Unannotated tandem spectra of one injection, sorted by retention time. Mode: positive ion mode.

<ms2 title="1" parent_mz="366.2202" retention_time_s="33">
<mz>366.220 252.158 251.155 229.159 224.162 223.160 203.106 178.136 138.069 136.078 116.072 110.073 86.098</mz>
<intensity>23 11 100 7 6 62 10 18 4 2 3 38 2</intensity>
</ms2>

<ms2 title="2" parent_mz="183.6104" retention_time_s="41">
<mz>181.105 178.135 158.986 155.094 141.956 138.065 117.075 116.067 113.962 110.071 95.059 93.043 86.095 83.060</mz>
<intensity>12 23 8 10 19 16 6 11 8 100 16 8 11 10</intensity>
</ms2>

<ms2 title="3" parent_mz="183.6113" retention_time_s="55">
<mz>181.105 178.134 178.114 141.959 139.057 138.065 116.072 111.074 110.071 99.058 97.967 86.097 84.055 83.059</mz>
<intensity>9 15 7 16 6 9 10 10 100 5 6 13 6 5</intensity>
</ms2>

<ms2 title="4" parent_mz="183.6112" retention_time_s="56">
<mz>182.073 181.112 178.134 159.966 155.091 141.968 138.063 116.069 112.082 111.070 110.071 97.969 95.064 86.096</mz>
<intensity>5 12 24 5 8 8 6 7 10 6 100 7 7 9</intensity>
</ms2>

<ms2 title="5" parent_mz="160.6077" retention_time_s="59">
<mz>150.103 145.017 144.082 144.058 143.071 132.082 119.059 118.967 111.076 110.072 98.992 91.986 84.081 84.026</mz>
<intensity>5 10 100 5 19 7 6 5 6 14 5 7 6 5</intensity>
</ms2>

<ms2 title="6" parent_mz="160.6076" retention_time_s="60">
<mz>159.097 156.060 145.087 144.081 143.091 141.945 131.075 127.056 124.129 113.967 110.100 110.070 87.042 86.098</mz>
<intensity>8 7 11 100 5 7 6 8 12 7 5 35 8 6</intensity>
</ms2>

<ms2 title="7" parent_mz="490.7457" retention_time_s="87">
<mz>488.250 361.689 361.189 360.688 341.182 261.125 245.128 244.129 229.156 217.133 129.102 116.070 110.071 84.080</mz>
<intensity>4 9 43 100 3 3 5 6 7 3 11 12 11 5</intensity>
</ms2>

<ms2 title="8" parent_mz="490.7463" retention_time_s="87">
<mz>488.253 361.690 361.190 360.689 341.181 245.128 244.132 229.153 176.119 129.102 120.080 116.070 110.071 84.080</mz>
<intensity>4 6 40 100 4 7 6 5 4 7 4 12 12 4</intensity>
</ms2>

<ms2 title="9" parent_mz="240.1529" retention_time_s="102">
<mz>235.122 234.123 223.157 209.070 194.129 178.130 166.060 158.062 138.065 130.054 120.078 110.070 87.100 86.096</mz>
<intensity>5 12 12 4 7 6 31 4 7 4 5 46 7 100</intensity>
</ms2>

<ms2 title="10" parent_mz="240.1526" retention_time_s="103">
<mz>240.150 235.122 234.122 225.100 223.152 197.125 190.138 178.135 166.062 149.065 110.071 95.058 86.096 84.042</mz>
<intensity>5 17 20 5 15 7 7 11 56 7 66 8 100 11</intensity>
</ms2>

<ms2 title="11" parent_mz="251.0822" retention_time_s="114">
<mz>245.133 244.166 240.141 232.118 194.174 158.098 155.084 151.094 148.051 135.091 129.086 127.090 120.077 93.050</mz>
<intensity>54 74 75 65 56 58 100 58 51 53 72 100 77 61</intensity>
</ms2>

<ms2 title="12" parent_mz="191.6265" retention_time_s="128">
<mz>178.133 166.061 156.079 138.066 111.075 110.071 93.045 87.098 86.096 83.061 81.045</mz>
<intensity>6 7 5 9 11 100 8 6 82 7 3</intensity>
</ms2>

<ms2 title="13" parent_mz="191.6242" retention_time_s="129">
<mz>178.137 166.060 156.076 138.065 138.041 132.105 116.070 111.072 110.069 87.098 86.096 84.066 83.058 82.054</mz>
<intensity>11 13 5 7 2 4 2 10 100 7 86 3 6 3</intensity>
</ms2>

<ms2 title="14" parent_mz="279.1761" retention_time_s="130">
<mz>270.170 256.157 230.142 212.132 197.157 185.157 129.097 120.076 117.068 116.066 86.093 85.081 84.078 84.041</mz>
<intensity>4 10 31 6 3 4 37 10 4 100 25 3 20 8</intensity>
</ms2>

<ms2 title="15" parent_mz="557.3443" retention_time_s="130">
<mz>557.345 507.246 443.289 442.285 414.290 369.236 329.205 311.196 256.157 230.141 215.128 129.097 116.066 84.077</mz>
<intensity>96 14 20 87 11 18 43 14 21 44 15 100 15 25</intensity>
</ms2>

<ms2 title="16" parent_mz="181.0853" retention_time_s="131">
<mz>181.085 153.091 126.065 125.062 97.069 84.040</mz>
<intensity>100 2 1 15 1 1</intensity>
</ms2>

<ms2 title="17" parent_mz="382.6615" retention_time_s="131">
<mz>363.153 341.660 269.144 259.057 251.133 244.150 217.118 196.048 195.063 167.070 147.103 110.064 102.048 84.038</mz>
<intensity>22 32 17 24 13 100 18 34 25 41 15 40 18 18</intensity>
</ms2>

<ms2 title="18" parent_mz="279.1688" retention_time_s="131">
<mz>270.164 256.147 231.099 230.136 213.148 212.121 129.093 120.072 117.067 116.063 110.063 86.091 84.075 84.038</mz>
<intensity>5 11 5 28 5 4 49 26 7 100 5 24 46 6</intensity>
</ms2>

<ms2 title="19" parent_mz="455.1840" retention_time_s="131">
<mz>341.198 338.115 241.065 230.095 229.086 216.128 215.125 182.088 181.085 169.122 167.070 125.062 102.047 84.038</mz>
<intensity>2 3 3 3 31 8 100 7 69 3 2 7 3 5</intensity>
</ms2>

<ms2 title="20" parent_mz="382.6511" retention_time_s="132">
<mz>363.143 269.136 259.051 251.127 244.143 217.110 196.042 195.059 185.073 167.066 147.099 110.061 102.046 84.036</mz>
<intensity>28 24 25 22 100 23 32 32 18 43 16 62 17 21</intensity>
</ms2>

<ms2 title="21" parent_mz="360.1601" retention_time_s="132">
<mz>360.158 247.088 246.114 245.107 218.121 217.116 214.105 213.103 169.117 124.099 120.069 116.060 104.042 86.088</mz>
<intensity>14 13 4 54 7 100 6 61 24 7 31 65 8 25</intensity>
</ms2>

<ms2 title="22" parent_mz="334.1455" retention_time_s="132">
<mz>334.145 264.119 263.115 205.077 188.053 170.045 169.081 166.071 141.089 120.070 116.059 110.060 86.088 84.073</mz>
<intensity>28 14 100 3 8 3 38 8 36 11 5 4 10 3</intensity>
</ms2>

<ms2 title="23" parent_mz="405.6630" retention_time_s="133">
<mz>244.100 233.138 181.076 147.059 147.027 137.062 136.059 129.086 120.065 119.034 91.042 86.086 84.070 84.035</mz>
<intensity>37 9 12 11 11 9 100 19 15 10 11 11 11 7</intensity>
</ms2>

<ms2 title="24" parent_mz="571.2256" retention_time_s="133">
<mz>571.227 428.151 342.152 329.134 314.125 245.093 243.098 231.083 230.080 215.108 213.056 197.100 86.083</mz>
<intensity>3 2 5 8 3 3 13 11 100 14 3 2 3</intensity>
</ms2>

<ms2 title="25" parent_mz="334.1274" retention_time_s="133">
<mz>334.127 264.102 263.101 233.133 191.089 187.115 169.072 166.063 141.081 120.063 116.053 110.055 86.083 84.067</mz>
<intensity>20 13 100 6 6 6 32 7 32 31 14 6 14 4</intensity>
</ms2>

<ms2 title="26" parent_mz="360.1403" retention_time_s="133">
<mz>360.138 246.096 245.093 218.107 217.102 214.095 213.092 169.107 129.083 126.035 120.063 116.053 86.083 84.068</mz>
<intensity>21 5 54 8 64 9 100 5 6 4 42 36 17 4</intensity>
</ms2>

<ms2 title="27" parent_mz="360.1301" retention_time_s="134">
<mz>360.131 245.086 218.099 217.096 215.099 214.090 213.086 185.135 129.080 120.059 116.050 86.081 84.067 84.029</mz>
<intensity>19 53 7 49 5 8 100 6 5 46 24 14 4 6</intensity>
</ms2>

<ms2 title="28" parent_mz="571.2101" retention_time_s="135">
<mz>428.138 331.104 314.117 266.078 245.087 243.092 235.080 231.077 230.074 217.082 215.102 155.064 120.060 110.052</mz>
<intensity>23 18 21 14 20 13 10 13 100 21 22 10 26 21</intensity>
</ms2>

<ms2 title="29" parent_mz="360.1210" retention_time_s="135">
<mz>360.119 245.080 243.087 226.074 217.090 215.095 213.081 148.030 129.076 120.056 116.048 86.079 84.063 84.027</mz>
<intensity>19 52 19 21 55 16 100 19 34 49 25 54 18 30</intensity>
</ms2>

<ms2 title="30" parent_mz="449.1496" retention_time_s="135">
<mz>280.081 279.078 266.075 213.082 171.078 155.061 143.090 136.049 129.077 120.056 116.047 110.048 86.079 84.027</mz>
<intensity>14 100 3 3 4 3 8 10 3 3 4 7 8 3</intensity>
</ms2>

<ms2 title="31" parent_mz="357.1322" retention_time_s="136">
<mz>339.125 261.086 226.067 217.085 213.097 213.075 148.027 130.020 129.072 115.060 102.031 86.076 84.061 84.025</mz>
<intensity>36 23 90 19 23 29 92 28 86 19 30 100 31 50</intensity>
</ms2>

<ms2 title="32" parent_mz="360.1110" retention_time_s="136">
<mz>360.109 245.074 226.068 217.084 214.076 213.075 169.094 148.026 129.073 120.053 116.044 86.077 84.061 84.024</mz>
<intensity>23 55 16 62 9 100 10 16 25 44 38 40 13 21</intensity>
</ms2>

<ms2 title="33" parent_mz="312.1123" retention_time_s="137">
<mz>284.124 196.065 195.063 168.078 167.075 153.063 140.089 139.087 122.065 120.051 110.044 86.073 84.059 83.039</mz>
<intensity>11 13 92 5 65 5 7 100 17 9 5 7 6 10</intensity>
</ms2>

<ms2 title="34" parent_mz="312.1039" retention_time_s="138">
<mz>284.116 272.060 196.059 195.058 183.071 167.071 140.085 139.084 122.061 120.046 110.039 86.071 84.057 83.036</mz>
<intensity>9 11 10 85 7 58 6 100 12 14 6 8 13 7</intensity>
</ms2>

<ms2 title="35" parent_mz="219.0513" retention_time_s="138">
<mz>219.051 192.064 191.066 174.044 146.054 131.011 129.033 128.021 121.048 120.046 110.040 103.024 91.029 86.073</mz>
<intensity>49 5 25 4 12 6 3 9 11 100 4 6 5 7</intensity>
</ms2>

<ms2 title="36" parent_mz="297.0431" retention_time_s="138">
<mz>297.045 249.054 244.097 226.090 201.063 169.085 166.038 129.066 120.046 116.037 110.039 104.023 86.072 84.056</mz>
<intensity>8 10 15 11 16 13 11 12 25 7 15 100 14 9</intensity>
</ms2>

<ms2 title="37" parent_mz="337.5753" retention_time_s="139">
<mz>268.082 261.042 245.056 244.054 233.057 227.033 171.060 147.031 144.077 143.074 136.033 130.009 120.043 84.018</mz>
<intensity>4 14 9 100 19 12 17 21 6 73 12 18 5 8</intensity>
</ms2>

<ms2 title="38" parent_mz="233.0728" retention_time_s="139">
<mz>229.088 223.086 220.041 209.073 178.078 166.010 164.068 138.023 120.041 117.036 116.034 110.037 95.031 86.069</mz>
<intensity>7 50 23 19 23 46 15 12 8 7 58 100 14 25</intensity>
</ms2>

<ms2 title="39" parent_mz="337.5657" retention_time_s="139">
<mz>268.076 261.036 245.050 244.047 233.050 227.026 171.055 147.027 144.072 143.069 136.030 130.006 120.039 84.016</mz>
<intensity>5 16 9 100 20 11 18 20 4 74 11 17 4 8</intensity>
</ms2>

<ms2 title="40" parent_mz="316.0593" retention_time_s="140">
<mz>272.043 240.055 229.078 200.085 188.030 183.061 130.006 129.059 120.039 112.048 104.017 86.066 84.052 84.015</mz>
<intensity>100 21 31 20 25 26 34 53 36 14 15 23 28 41</intensity>
</ms2>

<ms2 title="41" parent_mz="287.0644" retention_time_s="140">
<mz>215.060 214.058 197.037 186.073 169.051 156.043 155.029 142.050 127.043 120.040 117.033 116.031 112.048 86.067</mz>
<intensity>6 58 6 18 11 5 9 29 13 16 7 100 14 9</intensity>
</ms2>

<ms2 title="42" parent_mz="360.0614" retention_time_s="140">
<mz>360.062 264.048 263.043 247.021 246.042 245.040 218.058 217.055 214.049 213.046 121.039 120.037 116.028 86.065</mz>
<intensity>22 3 23 13 8 71 13 100 4 42 4 47 36 4</intensity>
</ms2>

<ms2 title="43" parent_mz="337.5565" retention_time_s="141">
<mz>268.069 261.029 245.043 244.040 233.045 229.070 227.021 171.051 147.023 143.066 136.026 130.002 120.037 84.012</mz>
<intensity>7 18 9 100 21 7 13 18 17 78 10 16 8 7</intensity>
</ms2>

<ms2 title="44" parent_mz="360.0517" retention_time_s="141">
<mz>360.052 264.039 263.036 247.015 246.036 245.033 229.065 218.052 217.049 214.043 213.040 120.033 116.025 86.062</mz>
<intensity>21 3 22 7 8 70 3 11 100 4 42 30 29 4</intensity>
</ms2>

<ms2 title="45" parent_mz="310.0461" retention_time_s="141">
<mz>286.053 245.069 245.036 244.070 226.066 217.049 147.055 130.036 129.051 120.033 116.024 105.014 104.012 84.047</mz>
<intensity>9 13 13 100 10 16 20 15 13 21 4 4 80 21</intensity>
</ms2>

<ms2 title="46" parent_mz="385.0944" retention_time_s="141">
<mz>385.094 339.105 273.056 272.054 268.062 240.074 216.057 215.055 171.045 155.021 127.037 120.033 116.024 86.062</mz>
<intensity>13 4 4 36 6 4 8 100 4 29 23 3 6 14</intensity>
</ms2>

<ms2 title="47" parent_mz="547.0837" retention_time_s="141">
<mz>529.080 494.077 493.073 475.070 464.077 463.074 350.034 315.031 269.044 261.021 230.049 221.042 215.056 194.042</mz>
<intensity>26 23 89 42 29 100 17 19 19 23 63 23 60 17</intensity>
</ms2>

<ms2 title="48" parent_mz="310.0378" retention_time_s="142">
<mz>286.044 245.046 244.064 226.060 217.043 147.051 130.032 129.048 120.030 116.022 106.004 105.012 104.009 84.046</mz>
<intensity>7 14 100 10 14 15 10 10 16 6 5 3 83 14</intensity>
</ms2>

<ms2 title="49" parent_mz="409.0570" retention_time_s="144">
<mz>298.039 216.040 215.040 199.088 197.038 196.026 195.023 169.055 167.041 153.032 140.061 139.059 86.057 83.022</mz>
<intensity>11 4 37 6 7 8 100 5 52 9 8 90 9 27</intensity>
</ms2>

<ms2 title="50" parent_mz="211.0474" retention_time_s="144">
<mz>211.047 194.028 184.069 183.065 155.084 155.008 154.003 152.994 139.069 138.064 114.039 98.014 87.058 86.057</mz>
<intensity>100 1 1 13 5 3 12 1 1 8 4 4 1 14</intensity>
</ms2>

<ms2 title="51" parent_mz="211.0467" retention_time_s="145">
<mz>211.047 194.027 184.068 183.065 155.082 155.009 154.002 152.995 138.063 127.026 114.038 98.014 87.059 86.056</mz>
<intensity>100 1 1 9 4 2 12 1 5 1 3 5 1 11</intensity>
</ms2>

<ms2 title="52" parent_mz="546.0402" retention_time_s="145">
<mz>427.058 385.065 377.016 376.013 279.006 272.034 268.042 262.006 261.003 233.021 215.040 143.052 136.013 116.016</mz>
<intensity>15 12 22 100 14 12 13 12 81 50 44 12 24 19</intensity>
</ms2>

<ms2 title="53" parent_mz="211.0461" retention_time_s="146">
<mz>211.046 194.999 184.069 183.063 166.045 155.083 155.008 154.001 152.995 138.063 114.037 98.014 87.059 86.056</mz>
<intensity>100 1 1 10 1 3 1 6 1 4 3 6 1 15</intensity>
</ms2>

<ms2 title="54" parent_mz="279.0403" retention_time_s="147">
<mz>279.041 233.056 166.009 132.040 121.027 120.024 103.006 87.058 86.056</mz>
<intensity>10 2 8 3 8 100 4 3 38</intensity>
</ms2>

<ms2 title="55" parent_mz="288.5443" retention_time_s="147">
<mz>252.034 251.034 224.053 223.051 187.983 178.051 161.033 138.001 117.019 116.016 111.022 110.019 93.001 86.056</mz>
<intensity>6 49 5 39 4 20 4 5 5 75 6 100 4 23</intensity>
</ms2>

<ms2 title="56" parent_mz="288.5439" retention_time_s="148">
<mz>252.036 251.033 224.053 223.051 206.033 178.051 161.032 138.000 117.019 116.016 111.021 110.019 86.056 83.021</mz>
<intensity>7 43 5 38 4 25 4 5 4 72 6 100 25 4</intensity>
</ms2>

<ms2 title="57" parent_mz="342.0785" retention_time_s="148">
<mz>342.079 245.071 231.060 230.051 229.048 227.068 211.046 199.086 185.077 183.063 132.041 120.026 116.017 86.055</mz>
<intensity>21 4 3 11 100 6 17 12 5 14 3 3 3 30</intensity>
</ms2>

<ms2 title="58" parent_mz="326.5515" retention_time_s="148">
<mz>310.067 245.017 244.014 226.995 213.060 197.036 191.057 185.077 169.054 147.007 129.988 128.046 86.055 84.005</mz>
<intensity>13 10 100 14 21 15 5 42 24 22 14 8 33 7</intensity>
</ms2>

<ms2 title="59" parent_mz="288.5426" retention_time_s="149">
<mz>252.034 251.031 224.053 223.050 206.031 183.063 178.050 161.033 138.001 117.018 116.015 111.021 110.019 86.055</mz>
<intensity>8 57 6 47 3 4 19 5 5 5 93 5 100 28</intensity>
</ms2>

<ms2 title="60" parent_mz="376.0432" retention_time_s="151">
<mz>308.997 263.013 261.035 234.057 233.053 229.044 212.001 184.021 174.988 167.001 121.026 120.023 116.015 86.055</mz>
<intensity>7 15 37 11 88 31 27 9 7 16 6 81 100 63</intensity>
</ms2>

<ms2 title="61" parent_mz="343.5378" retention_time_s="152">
<mz>311.033 230.046 229.045 214.027 197.009 186.046 169.027 156.020 155.006 142.029 127.026 120.023 112.033 86.054</mz>
<intensity>9 9 100 47 14 24 34 14 13 35 20 14 24 12</intensity>
</ms2>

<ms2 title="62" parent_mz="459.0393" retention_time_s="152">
<mz>459.039 430.052 361.021 360.018 263.012 229.044 215.035 213.021 197.033 169.052 125.993 120.022 98.014 86.055</mz>
<intensity>33 5 19 100 44 27 10 11 63 39 7 6 6 13</intensity>
</ms2>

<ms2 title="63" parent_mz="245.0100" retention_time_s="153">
<mz>245.010 217.028 172.030 170.015 155.001 153.999 152.991 148.003 126.019 125.011 121.025 120.022 98.010 86.053</mz>
<intensity>100 12 5 2 5 41 6 2 2 2 4 36 2 2</intensity>
</ms2>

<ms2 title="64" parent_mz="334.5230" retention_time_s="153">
<mz>309.000 230.048 229.044 212.000 202.029 201.026 194.982 184.018 167.000 156.026 141.033 125.010 120.022 86.054</mz>
<intensity>8 7 53 52 10 100 8 12 13 18 9 8 8 36</intensity>
</ms2>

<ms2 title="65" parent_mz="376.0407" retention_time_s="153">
<mz>376.041 246.012 245.009 230.046 229.044 218.031 217.028 120.022 86.054</mz>
<intensity>30 2 19 11 100 2 19 25 3</intensity>
</ms2>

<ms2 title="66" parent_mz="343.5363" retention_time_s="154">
<mz>229.043 214.026 197.007 186.044 169.026 156.019 155.007 142.028 132.037 127.024 120.022 116.014 112.033 86.055</mz>
<intensity>100 41 14 19 24 19 11 23 16 16 16 12 26 27</intensity>
</ms2>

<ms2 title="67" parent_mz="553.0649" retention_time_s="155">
<mz>327.050 326.048 325.028 230.046 229.043 228.023 200.042 183.023 155.042 141.033 86.054</mz>
<intensity>17 100 5 4 31 7 13 3 5 3 5</intensity>
</ms2>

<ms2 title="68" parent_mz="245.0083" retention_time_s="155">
<mz>245.009 217.027 172.027 155.000 153.998 152.989 148.003 130.985 126.017 121.024 120.021 103.003 98.011 91.010</mz>
<intensity>100 8 4 2 34 3 1 1 1 4 50 1 11 1</intensity>
</ms2>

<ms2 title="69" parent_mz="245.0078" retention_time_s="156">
<mz>245.008 218.029 217.026 172.026 154.999 153.998 152.991 148.003 130.984 125.010 121.025 120.021 103.003 98.011</mz>
<intensity>100 1 9 6 2 43 5 1 2 2 4 56 2 13</intensity>
</ms2>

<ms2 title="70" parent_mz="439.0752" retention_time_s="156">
<mz>439.074 327.048 326.047 325.073 324.068 230.044 229.042 213.055 212.043 211.040 185.074 183.059 116.013 86.054</mz>
<intensity>87 7 42 10 56 5 54 20 13 100 9 54 23 51</intensity>
</ms2>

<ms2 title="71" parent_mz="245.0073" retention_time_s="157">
<mz>245.007 218.030 217.027 199.011 172.029 170.015 155.000 153.997 152.989 130.985 121.023 120.021 99.014 98.012</mz>
<intensity>100 2 10 2 4 2 2 37 7 2 11 66 4 14</intensity>
</ms2>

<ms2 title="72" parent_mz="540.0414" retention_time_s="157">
<mz>453.021 431.033 428.045 427.044 339.992 326.045 229.041 226.007 215.032 200.040 183.058 173.042 120.006 86.054</mz>
<intensity>31 25 26 100 51 47 25 51 91 48 34 47 26 53</intensity>
</ms2>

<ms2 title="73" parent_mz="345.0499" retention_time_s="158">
<mz>252.029 251.026 229.041 224.048 223.045 217.043 206.025 183.060 178.046 137.998 116.013 111.018 110.016 86.053</mz>
<intensity>7 88 63 7 50 6 6 7 38 6 28 7 100 31</intensity>
</ms2>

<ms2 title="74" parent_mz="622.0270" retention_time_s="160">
<mz>622.028 523.006 507.018 361.023 360.020 263.013 246.014 245.012 235.032 229.046 217.030 136.010 120.023 116.015</mz>
<intensity>7 7 9 22 100 24 8 57 14 7 45 36 14 14</intensity>
</ms2>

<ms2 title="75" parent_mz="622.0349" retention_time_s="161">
<mz>622.033 507.026 383.049 361.027 360.024 263.016 246.017 245.014 235.034 229.048 217.033 136.012 120.024 116.016</mz>
<intensity>8 10 8 22 100 24 8 52 13 13 44 35 14 15</intensity>
</ms2>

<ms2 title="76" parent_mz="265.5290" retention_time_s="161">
<mz>256.025 229.048 217.041 214.037 186.021 183.063 155.010 138.012 132.039 127.027 120.024 116.015 115.034 86.055</mz>
<intensity>7 10 7 18 29 12 96 12 15 53 31 16 9 100</intensity>
</ms2>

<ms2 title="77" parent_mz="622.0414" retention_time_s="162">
<mz>383.055 361.032 360.028 326.060 286.046 263.019 245.017 229.051 217.035 155.011 136.013 127.030 120.025 116.017</mz>
<intensity>49 25 100 14 13 24 68 78 61 30 34 15 28 18</intensity>
</ms2>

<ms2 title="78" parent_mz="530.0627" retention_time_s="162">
<mz>530.061 442.069 399.030 376.057 302.016 274.033 230.057 229.053 215.044 155.013 127.030 120.027 116.019 86.058</mz>
<intensity>15 4 5 6 10 4 13 100 6 19 24 9 3 5</intensity>
</ms2>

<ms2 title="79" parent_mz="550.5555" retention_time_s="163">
<mz>365.061 337.080 326.067 263.026 245.022 235.043 231.017 230.014 229.056 217.040 212.996 183.070 155.014 136.017</mz>
<intensity>18 12 14 11 9 16 9 100 7 14 8 9 17 25</intensity>
</ms2>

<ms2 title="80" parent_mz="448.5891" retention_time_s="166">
<mz>427.103 342.046 245.032 227.013 217.048 199.066 195.037 171.081 126.006 120.033 116.024 101.031 86.062 84.011</mz>
<intensity>10 22 19 25 34 27 16 72 9 41 100 25 29 26</intensity>
</ms2>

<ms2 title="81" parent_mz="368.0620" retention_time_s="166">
<mz>360.048 263.040 261.021 245.033 229.064 217.048 213.076 185.090 137.024 136.021 120.032 117.027 116.025 86.062</mz>
<intensity>7 6 12 12 9 22 28 22 6 35 46 6 100 33</intensity>
</ms2>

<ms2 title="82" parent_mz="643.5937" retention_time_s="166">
<mz>584.097 583.094 473.096 455.085 345.050 344.046 342.046 245.028 227.013 217.047 216.038 199.028 120.033 86.063</mz>
<intensity>15 43 12 14 20 100 19 14 30 12 19 18 23 18</intensity>
</ms2>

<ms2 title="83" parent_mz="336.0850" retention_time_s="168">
<mz>314.068 296.089 279.067 245.041 217.053 199.069 195.039 183.064 171.085 132.052 126.007 121.040 120.036 86.064</mz>
<intensity>7 15 7 9 8 16 10 22 38 33 7 7 100 51</intensity>
</ms2>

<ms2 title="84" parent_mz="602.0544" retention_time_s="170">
<mz>487.034 459.045 361.070 360.066 341.018 340.014 263.047 245.043 229.073 217.058 167.024 120.039 116.030 86.066</mz>
<intensity>25 53 23 100 17 67 15 54 14 99 47 42 56 15</intensity>
</ms2>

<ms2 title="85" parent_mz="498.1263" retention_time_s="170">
<mz>455.106 342.062 245.043 227.023 226.040 217.058 199.074 197.061 171.090 120.039 116.030 101.035 86.066 84.015</mz>
<intensity>24 29 10 18 12 25 51 12 42 40 100 26 50 16</intensity>
</ms2>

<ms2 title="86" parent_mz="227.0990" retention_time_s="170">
<mz>227.100 200.003 199.114 182.092 181.037 155.107 154.106 139.052 126.035 114.053 113.071 108.042 87.070 86.067</mz>
<intensity>100 1 5 21 2 1 9 1 1 12 1 2 2 41</intensity>
</ms2>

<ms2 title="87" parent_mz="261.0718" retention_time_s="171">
<mz>261.071 233.088 217.068 216.065 188.080 170.046 121.043 120.040 114.053 112.995 105.033 103.019 87.070 86.067</mz>
<intensity>82 20 4 11 19 5 8 100 6 3 6 4 3 20</intensity>
</ms2>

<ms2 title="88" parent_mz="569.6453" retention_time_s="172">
<mz>455.117 360.078 358.081 342.068 246.038 245.034 229.080 227.028 217.063 213.090 195.050 185.105 120.041 86.068</mz>
<intensity>15 13 14 12 11 100 23 16 20 28 18 19 25 27</intensity>
</ms2>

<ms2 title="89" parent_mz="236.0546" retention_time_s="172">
<mz>190.101 190.066 167.035 166.033 121.047 120.042</mz>
<intensity>2 3 7 88 11 100</intensity>
</ms2>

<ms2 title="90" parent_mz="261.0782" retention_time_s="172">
<mz>261.079 234.040 233.093 216.065 189.085 188.084 188.057 170.048 136.032 120.042 118.024 112.999 103.027 86.069</mz>
<intensity>100 6 26 14 11 34 8 9 8 96 7 10 7 30</intensity>
</ms2>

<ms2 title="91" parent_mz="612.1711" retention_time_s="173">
<mz>583.146 455.127 344.079 342.079 298.124 245.053 227.035 217.069 199.085 199.048 195.054 171.098 120.044 118.050</mz>
<intensity>32 22 100 30 22 32 38 33 84 23 19 58 43 19</intensity>
</ms2>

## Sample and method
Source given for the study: Homo sapiens
Mass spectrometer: maXis
Method: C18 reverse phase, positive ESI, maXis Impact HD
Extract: SPE, 100% methanol elution
Material: culture supernatant
Medium: tryptic soy broth
Setting: anaerobic
Strain: Bifidobacterium sp. MSTE12
Study: HMP cultures full set
